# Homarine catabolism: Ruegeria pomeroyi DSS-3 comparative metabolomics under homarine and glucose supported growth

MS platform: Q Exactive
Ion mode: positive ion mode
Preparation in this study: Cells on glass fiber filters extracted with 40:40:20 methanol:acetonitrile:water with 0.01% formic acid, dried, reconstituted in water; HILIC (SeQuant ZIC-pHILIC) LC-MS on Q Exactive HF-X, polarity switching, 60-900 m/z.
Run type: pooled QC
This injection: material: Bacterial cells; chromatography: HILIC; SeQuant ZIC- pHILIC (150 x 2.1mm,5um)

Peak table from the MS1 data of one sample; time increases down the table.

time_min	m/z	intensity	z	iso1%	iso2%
1.83	134.090	2.7e4	-	-	-
1.83	327.201	2.3e4	-	-	-
1.83	139.112	2.2e4	-	-	-
1.83	314.217	2.0e4	-	-	-
1.83	221.170	1.8e4	-	-	-
1.83	228.123	1.7e4	-	-	-
1.85	246.243	1.9e4	-	-	-
1.85	141.047	1.8e4	-	-	-
1.87	190.032	1.1e5	-	-	-
1.87	146.118	8.1e4	-	-	-
1.87	207.059	5.5e4	-	-	-
1.87	383.400	2.3e4	-	-	-
1.87	165.112	2.1e4	-	-	-
1.87	302.185	1.6e4	-	-	-
1.87	308.134	1.6e4	-	-	-
1.87	499.367	1.5e4	-	-	-
1.88	380.155	4.9e4	-	-	-
1.88	158.118	4.2e4	-	-	-
1.88	329.121	3.9e4	-	-	-
1.88	191.031	3.4e4	-	-	-
1.88	128.107	2.3e4	-	-	-
1.88	158.097	2.2e4	-	-	-
1.88	98.097	1.6e4	-	-	-
1.88	365.316	1.5e4	-	-	-
1.88	380.337	1.5e4	-	-	-
1.88	242.158	1.4e4	-	-	-
1.90	289.128	4.3e4	-	-	-
1.90	356.192	4.0e4	-	-	-
1.90	324.166	4.0e4	-	-	-
1.90	142.098	2.3e4	-	-	-
1.91	144.081	2.3e4	-	-	-
1.91	278.211	2.0e4	-	-	-
1.91	367.332	1.5e4	-	-	-
1.91	202.107	1.5e4	-	-	-
1.93	283.175	6.1e4	-	-	-
1.93	225.117	1.7e4	-	-	-
1.93	149.096	1.7e4	-	-	-
1.93	157.097	1.5e4	-	-	-
1.95	197.122	5.8e4	-	-	-
1.95	273.094	5.7e4	-	-	-
